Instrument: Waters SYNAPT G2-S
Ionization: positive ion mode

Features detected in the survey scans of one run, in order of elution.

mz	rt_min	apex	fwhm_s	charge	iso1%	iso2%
216.968	5.34	1.2e2	33	-	-	-
224.927	5.34	1.1e2	9	-	-	-
256.891	5.34	1.0e2	8	-	-	-
284.893	5.36	1.7e2	54	-	-	-
209.942	5.36	1.5e2	9	-	-	-
216.927	5.36	1.5e2	19	-	-	-
171.980	5.36	1.3e2	10	-	-	-
160.917	5.36	1.1e2	30	-	-	-
135.942	5.36	1.1e2	13	-	-	-
297.085	5.36	8.9e1	16	-	-	-
190.963	5.36	8.8e1	11	-	-	-
216.098	5.36	7.8e1	19	-	-	-
153.952	5.38	1.2e2	24	-	-	-
381.117	5.38	1.2e2	7	-	-	-
256.899	5.38	1.1e2	12	-	-	-
210.973	5.38	1.0e2	8	-	-	-
221.164	5.38	9.9e1	12	-	-	-
154.930	5.38	9.5e1	10	-	-	-
190.986	5.39	1.5e2	18	-	-	-
167.928	5.39	1.2e2	48	-	-	-
117.946	5.41	1.9e2	32	-	-	-
425.129	5.41	8.1e1	14	-	-	-
156.889	5.41	7.6e1	13	-	-	-
164.969	5.43	1.7e2	77	-	-	-
264.872	5.43	1.5e2	43	-	-	-
423.131	5.43	1.1e2	76	-	-	-
258.905	5.43	1.0e2	18	-	-	-
160.914	5.43	9.0e1	8	-	-	-
112.052	5.43	8.6e1	8	-	-	-
213.160	5.43	8.0e1	7	-	-	-
232.909	5.44	1.5e2	41	-	-	-
430.244	5.44	1.3e2	10	-	-	-
122.019	5.44	1.3e2	19	-	-	-
114.970	5.44	1.0e2	15	-	-	-
309.200	5.44	1.0e2	8	-	-	-
251.123	5.44	8.2e1	16	-	-	-
272.930	5.47	1.6e2	51	-	-	-
119.086	5.47	1.5e2	18	-	-	-
414.272	5.47	1.4e2	10	-	-	-
116.967	5.47	1.0e2	17	-	-	-
226.920	5.47	1.0e2	19	-	-	-
114.949	5.47	1.0e2	21	-	-	-
122.971	5.47	1.0e2	8	-	-	-
279.156	5.47	8.6e1	10	-	-	-
266.913	5.47	8.0e1	11	-	-	-
179.910	5.49	1.7e2	19	-	-	-
224.913	5.49	1.0e2	10	-	-	-
262.086	5.49	9.7e1	10	-	-	-
234.870	5.49	9.0e1	9	-	-	-
280.867	5.51	1.2e2	10	-	-	-
184.939	5.51	1.0e2	11	-	-	-
153.066	5.51	9.8e1	11	-	-	-
218.869	5.52	2.1e2	6	-	-	-
250.961	5.52	1.6e2	13	-	-	-
256.887	5.52	1.3e2	9	-	-	-
228.947	5.52	1.2e2	15	-	-	-
191.085	5.52	1.1e2	35	-	-	-
195.914	5.52	1.1e2	33	-	-	-
300.871	5.52	1.0e2	10	-	-	-
274.888	5.52	9.6e1	10	-	-	-
230.871	5.52	8.2e1	17	-	-	-
182.960	5.54	1.8e2	36	-	-	-
154.950	5.54	1.1e2	8	-	-	-
173.133	5.54	9.9e1	9	-	-	-
262.862	5.54	9.9e1	25	-	-	-
226.893	5.54	8.1e1	9	-	-	-
302.895	5.54	8.0e1	16	-	-	-
288.925	5.56	1.9e2	16	-	-	-
270.917	5.56	1.6e2	55	-	-	-
208.956	5.56	1.4e2	20	-	-	-
270.886	5.56	1.2e2	10	-	-	-
188.936	5.56	1.1e2	15	-	-	-
132.980	5.56	1.0e2	18	-	-	-
209.928	5.57	2.2e2	34	-	-	-
230.956	5.57	2.0e2	26	-	-	-
212.936	5.57	1.7e2	53	-	-	-
216.923	5.57	1.7e2	9	-	-	-
278.903	5.57	1.6e2	33	-	-	-
150.968	5.57	1.5e2	54	-	-	-
168.955	5.57	1.3e2	39	-	-	-
158.927	5.57	9.9e1	16	-	-	-
190.964	5.57	9.5e1	6	-	-	-
236.880	5.57	9.3e1	17	-	-	-
226.873	5.57	8.9e1	6	-	-	-
266.150	5.57	8.3e1	4	-	-	-
178.924	5.59	1.0e2	9	-	-	-
229.894	5.59	9.6e1	12	-	-	-
232.959	5.59	9.1e1	18	-	-	-
180.907	5.59	8.6e1	9	-	-	-
210.973	5.59	8.1e1	11	-	-	-
169.945	5.59	8.0e1	8	-	-	-
130.159	5.62	2.1e2	16	-	-	-
298.881	5.62	1.7e2	14	-	-	-
282.221	5.62	1.6e2	93	-	-	-
274.897	5.62	1.6e2	78	-	-	-
221.163	5.62	1.3e2	10	-	-	-
250.915	5.62	1.1e2	15	-	-	-
256.903	5.62	9.6e1	6	-	-	-
141.071	5.62	9.2e1	31	-	-	-
238.944	5.62	9.0e1	21	-	-	-
232.953	5.62	8.8e1	8	-	-	-
164.129	5.64	2.3e2	9	-	-	-
157.962	5.64	1.7e2	33	-	-	-
224.927	5.64	1.1e2	20	-	-	-
113.019	5.64	1.1e2	20	-	-	-
381.120	5.64	8.9e1	13	-	-	-
186.892	5.64	8.8e1	8	-	-	-
258.152	5.64	8.2e1	7	-	-	-
154.997	5.64	8.0e1	10	-	-	-
228.892	5.65	2.2e2	31	-	-	-
186.923	5.65	1.7e2	51	-	-	-
195.120	5.65	1.6e2	21	-	-	-
217.120	5.65	1.5e2	25	-	-	-
194.942	5.65	1.5e2	33	-	-	-
274.880	5.65	1.4e2	32	-	-	-
152.930	5.65	9.5e1	32	-	-	-
146.996	5.65	8.8e1	10	-	-	-
272.879	5.67	2.3e2	15	-	-	-
276.905	5.67	2.2e2	6	-	-	-
178.949	5.67	1.9e2	9	-	-	-
158.978	5.67	1.4e2	26	-	-	-
174.934	5.67	1.2e2	105	-	-	-
190.985	5.67	1.1e2	20	-	-	-
169.925	5.67	1.1e2	33	-	-	-
164.948	5.67	9.7e1	15	-	-	-
283.051	5.69	1.3e2	9	-	-	-
258.951	5.69	1.1e2	22	-	-	-
136.953	5.69	1.1e2	22	-	-	-
266.909	5.69	1.0e2	30	-	-	-
264.897	5.69	1.0e2	52	-	-	-
262.084	5.69	1.0e2	11	-	-	-
318.052	5.70	1.6e2	12	-	-	-
166.931	5.70	1.4e2	22	-	-	-
164.931	5.70	1.4e2	11	-	-	-
293.109	5.70	1.3e2	37	-	-	-
224.929	5.70	1.2e2	14	-	-	-
280.872	5.72	1.9e2	23	-	-	-
172.986	5.72	1.8e2	48	-	-	-
175.972	5.72	1.7e2	61	-	-	-
177.956	5.72	1.2e2	28	-	-	-
163.907	5.72	9.1e1	22	-	-	-
183.941	5.72	8.9e1	7	-	-	-
166.996	5.72	8.4e1	9	-	-	-
117.071	5.72	8.1e1	9	-	-	-
176.988	5.74	1.7e2	54	-	-	-
299.293	5.74	1.4e2	27	-	-	-
141.935	5.74	1.2e2	75	-	-	-
435.166	5.74	1.1e2	11	-	-	-
152.902	5.74	1.0e2	15	-	-	-
268.924	5.74	1.0e2	10	-	-	-
184.885	5.74	9.4e1	16	-	-	-
226.895	5.74	9.0e1	15	-	-	-
154.932	5.77	2.3e2	14	-	-	-
170.925	5.77	1.7e2	23	-	-	-
104.963	5.77	1.7e2	19	-	-	-
158.975	5.77	1.6e2	11	-	-	-
213.161	5.77	9.8e1	8	-	-	-
195.911	5.77	9.5e1	8	-	-	-
146.959	5.77	7.8e1	14	-	-	-
226.926	5.78	1.3e2	18	-	-	-
355.070	5.78	1.2e2	9	-	-	-
188.924	5.78	1.1e2	10	-	-	-
190.963	5.78	1.1e2	48	-	-	-
154.976	5.78	9.5e1	8	-	-	-
153.952	5.78	9.3e1	11	-	-	-
114.092	5.78	9.1e1	18	-	-	-
346.886	5.78	7.4e1	11	-	-	-
248.954	5.80	1.4e2	27	-	-	-
252.144	5.80	1.1e2	22	-	-	-
220.179	5.80	1.0e2	22	-	-	-
179.917	5.80	8.3e1	15	-	-	-
212.941	5.82	1.4e2	12	-	-	-
256.891	5.82	1.3e2	8	-	-	-
220.932	5.82	1.2e2	14	-	-	-
210.112	5.82	1.0e2	16	-	-	-
215.934	5.82	9.3e1	11	-	-	-
173.006	5.82	9.0e1	19	-	-	-
170.916	5.83	2.1e2	38	-	-	-
216.925	5.83	2.0e2	13	-	-	-
159.946	5.83	1.8e2	24	-	-	-
176.972	5.83	1.2e2	13	-	-	-
298.882	5.83	1.0e2	12	-	-	-
146.906	5.83	7.8e1	11	-	-	-
184.930	5.85	1.7e2	21	-	-	-
182.980	5.85	1.6e2	7	-	-	-
198.909	5.85	1.3e2	21	-	-	-
282.052	5.85	1.3e2	29	-	-	-
319.085	5.85	1.2e2	15	-	-	-
250.919	5.85	1.1e2	9	-	-	-
172.921	5.85	1.0e2	25	-	-	-
296.843	5.87	1.7e2	12	-	-	-
218.936	5.87	1.5e2	34	-	-	-
228.874	5.87	1.2e2	78	-	-	-
158.960	5.87	1.2e2	18	-	-	-
269.917	5.87	8.3e1	10	-	-	-
320.899	5.87	8.3e1	11	-	-	-
183.913	5.87	8.3e1	6	-	-	-
137.964	5.88	1.3e2	60	-	-	-
423.125	5.88	1.2e2	9	-	-	-
258.902	5.88	1.2e2	14	-	-	-
288.924	5.88	1.1e2	35	-	-	-
102.970	5.88	9.0e1	13	-	-	-
184.958	5.91	2.1e2	15	-	-	-
197.919	5.91	2.1e2	12	-	-	-
221.163	5.91	1.3e2	10	-	-	-
297.082	5.91	1.2e2	32	-	-	-
302.898	5.91	1.1e2	27	-	-	-
208.913	5.91	8.7e1	17	-	-	-
158.977	5.93	1.4e2	6	-	-	-
212.901	5.93	1.1e2	10	-	-	-
579.159	5.93	1.0e2	46	-	-	-
234.936	5.93	8.2e1	14	-	-	-
260.916	5.93	7.7e1	15	-	-	-
276.905	5.95	1.9e2	9	-	-	-
133.979	5.95	1.6e2	54	-	-	-
213.934	5.95	1.4e2	47	-	-	-
213.889	5.95	8.1e1	23	-	-	-
309.204	5.96	1.8e2	49	-	-	-
209.980	5.96	1.6e2	9	-	-	-
278.832	5.96	1.5e2	33	-	-	-
208.954	5.96	9.9e1	9	-	-	-
441.297	5.96	9.0e1	12	-	-	-
140.980	5.96	7.9e1	8	-	-	-
158.989	5.96	7.8e1	13	-	-	-
114.948	5.98	1.3e2	15	-	-	-
213.159	5.98	1.3e2	13	-	-	-
193.908	5.98	8.8e1	15	-	-	-
170.925	6.00	1.8e2	5	-	-	-
220.905	6.00	1.6e2	22	-	-	-
264.912	6.00	1.5e2	42	-	-	-
172.974	6.00	1.3e2	64	-	-	-
266.886	6.00	1.1e2	11	-	-	-
268.922	6.00	1.1e2	18	-	-	-
154.975	6.00	9.0e1	10	-	-	-
158.153	6.00	8.7e1	8	-	-	-
298.879	6.00	8.6e1	10	-	-	-
215.930	6.01	1.2e2	20	-	-	-
270.922	6.01	1.0e2	8	-	-	-
318.052	6.01	1.0e2	22	-	-	-
286.888	6.01	8.3e1	7	-	-	-
154.930	6.03	1.9e2	17	-	-	-
235.168	6.03	1.3e2	26	-	-	-
290.891	6.03	1.2e2	11	-	-	-
336.876	6.03	9.6e1	9	-	-	-
224.927	6.06	1.4e2	18	-	-	-
282.221	6.06	1.1e2	24	-	-	-
160.917	6.06	1.1e2	17	-	-	-
133.923	6.06	8.8e1	9	-	-	-
102.970	6.06	8.7e1	34	-	-	-
226.896	6.06	8.2e1	9	-	-	-
172.993	6.08	1.8e2	67	-	-	-
200.972	6.08	1.4e2	14	-	-	-
216.933	6.08	1.3e2	19	-	-	-
148.964	6.08	1.2e2	18	-	-	-
116.965	6.08	1.1e2	36	-	-	-
414.273	6.08	1.0e2	4	-	-	-
277.076	6.08	1.0e2	18	-	-	-
274.900	6.08	9.3e1	22	-	-	-
171.963	6.08	8.7e1	10	-	-	-
236.879	6.08	8.0e1	12	-	-	-
191.918	6.09	1.5e2	22	-	-	-
155.154	6.09	1.3e2	31	-	-	-
178.131	6.09	1.3e2	13	-	-	-
176.963	6.09	9.2e1	36	-	-	-
217.120	6.09	8.6e1	6	-	-	-
232.927	6.09	8.3e1	9	-	-	-
194.909	6.11	1.4e2	60	-	-	-
183.912	6.11	1.1e2	18	-	-	-
153.953	6.11	9.8e1	17	-	-	-
177.913	6.11	9.5e1	9	-	-	-
248.939	6.11	8.2e1	14	-	-	-
158.973	6.13	2.2e2	18	-	-	-
197.919	6.13	1.7e2	14	-	-	-
209.928	6.13	1.7e2	59	-	-	-
112.052	6.13	1.1e2	37	-	-	-
185.030	6.13	9.6e1	9	-	-	-
194.924	6.14	1.9e2	101	-	-	-
164.930	6.14	1.1e2	24	-	-	-
166.945	6.16	2.3e2	18	-	-	-
246.109	6.16	1.8e2	6	-	-	-
175.952	6.16	1.1e2	17	-	-	-
238.942	6.16	1.1e2	28	-	-	-
256.892	6.16	1.1e2	14	-	-	-
156.078	6.16	1.0e2	15	-	-	-
182.962	6.18	1.4e2	17	-	-	-
162.968	6.18	1.3e2	27	-	-	-
265.131	6.18	8.4e1	11	-	-	-
190.944	6.22	1.7e2	65	-	-	-
200.952	6.22	1.5e2	8	-	-	-
198.971	6.22	1.2e2	13	-	-	-
193.932	6.22	1.1e2	11	-	-	-
304.901	6.22	9.5e1	11	-	-	-
172.986	6.24	2.0e2	55	-	-	-
189.988	6.24	1.6e2	42	-	-	-
108.958	6.24	1.3e2	55	-	-	-
210.948	6.24	1.2e2	7	-	-	-
163.112	6.24	1.0e2	5	-	-	-
164.944	6.24	9.5e1	7	-	-	-
214.951	6.24	9.2e1	8	-	-	-
104.963	6.24	9.1e1	21	-	-	-
220.111	6.24	8.8e1	16	-	-	-
277.908	6.24	8.6e1	8	-	-	-
264.873	6.24	8.4e1	10	-	-	-
414.266	6.26	2.0e2	16	-	-	-
188.924	6.26	1.2e2	25	-	-	-
258.952	6.26	1.0e2	25	-	-	-
216.969	6.26	8.5e1	20	-	-	-
216.919	6.26	8.1e1	12	-	-	-
197.921	6.27	1.7e2	90	-	-	-
154.984	6.27	1.6e2	53	-	-	-
268.919	6.27	1.6e2	13	-	-	-
198.918	6.27	1.5e2	23	-	-	-
203.016	6.27	1.2e2	20	-	-	-
274.881	6.27	1.0e2	12	-	-	-
172.863	6.27	8.4e1	14	-	-	-
266.149	6.27	7.7e1	14	-	-	-
206.916	6.29	1.9e2	30	-	-	-
167.019	6.29	1.5e2	20	-	-	-
169.925	6.29	1.2e2	24	-	-	-
184.941	6.29	1.2e2	19	-	-	-
236.905	6.29	1.1e2	15	-	-	-
121.065	6.29	1.0e2	30	-	-	-
157.961	6.29	9.6e1	40	-	-	-
202.953	6.29	9.4e1	11	-	-	-
225.132	6.31	2.0e2	10	-	-	-
216.942	6.31	1.9e2	35	-	-	-
220.937	6.31	1.6e2	9	-	-	-
184.993	6.31	1.5e2	15	-	-	-
288.926	6.31	1.2e2	7	-	-	-
430.241	6.31	1.2e2	19	-	-	-
158.959	6.31	1.0e2	50	-	-	-
260.917	6.31	9.6e1	11	-	-	-
132.980	6.31	7.6e1	15	-	-	-
195.120	6.33	1.5e2	52	-	-	-
144.997	6.33	1.4e2	51	-	-	-
223.063	6.33	1.3e2	20	-	-	-
136.922	6.33	1.3e2	94	-	-	-
177.913	6.33	1.2e2	11	-	-	-
262.084	6.33	1.1e2	21	-	-	-
381.120	6.33	1.1e2	10	-	-	-
216.924	6.33	9.4e1	8	-	-	-
170.941	6.33	7.6e1	11	-	-	-
135.942	6.33	7.5e1	14	-	-	-
209.941	6.35	1.5e2	15	-	-	-
155.154	6.35	1.3e2	20	-	-	-
174.901	6.35	1.2e2	20	-	-	-
154.975	6.35	1.1e2	13	-	-	-
201.865	6.35	8.4e1	14	-	-	-
184.931	6.37	1.7e2	23	-	-	-
171.978	6.37	1.6e2	55	-	-	-
212.934	6.37	1.2e2	15	-	-	-
176.973	6.37	1.0e2	7	-	-	-
169.944	6.37	7.7e1	12	-	-	-
203.053	6.39	2.1e2	22	-	-	-
256.897	6.39	1.5e2	65	-	-	-
232.927	6.39	1.4e2	20	-	-	-
118.967	6.39	1.0e2	22	-	-	-
157.973	6.39	1.0e2	12	-	-	-
296.846	6.39	9.8e1	7	-	-	-
258.899	6.39	8.6e1	7	-	-	-
234.940	6.39	8.4e1	19	-	-	-
216.969	6.39	8.1e1	13	-	-	-
264.892	6.39	7.6e1	9	-	-	-
272.931	6.40	1.5e2	23	-	-	-
160.917	6.40	1.3e2	13	-	-	-
176.988	6.40	1.1e2	15	-	-	-
176.914	6.40	9.2e1	13	-	-	-
232.958	6.40	9.1e1	7	-	-	-
318.052	6.40	8.7e1	4	-	-	-
229.892	6.40	7.6e1	6	-	-	-
196.133	6.42	2.0e2	10	-	-	-
164.970	6.42	1.7e2	28	-	-	-
171.014	6.42	1.3e2	67	-	-	-
278.904	6.42	1.1e2	21	-	-	-
214.907	6.42	9.6e1	10	-	-	-
233.098	6.42	9.1e1	15	-	-	-
280.872	6.44	1.5e2	18	-	-	-
114.948	6.44	1.3e2	55	-	-	-
256.891	6.44	1.1e2	15	-	-	-
224.925	6.44	9.8e1	8	-	-	-
236.878	6.44	9.3e1	8	-	-	-
251.121	6.44	8.4e1	29	-	-	-
218.941	6.45	1.6e2	10	-	-	-
290.889	6.45	1.5e2	14	-	-	-
276.900	6.45	1.4e2	15	-	-	-
284.893	6.45	1.3e2	51	-	-	-
158.927	6.45	1.1e2	25	-	-	-
213.933	6.45	1.1e2	18	-	-	-
270.915	6.45	1.1e2	15	-	-	-
221.162	6.45	1.0e2	17	-	-	-
298.881	6.45	1.0e2	9	-	-	-
197.152	6.45	7.9e1	17	-	-	-
204.900	6.45	7.8e1	7	-	-	-
111.023	6.47	2.2e2	23	-	-	-
173.132	6.47	1.8e2	19	-	-	-
136.989	6.47	1.8e2	4	-	-	-
131.085	6.47	1.7e2	40	-	-	-
114.969	6.47	1.2e2	53	-	-	-
194.924	6.50	1.9e2	101	-	-	-
176.980	6.50	1.8e2	20	-	-	-
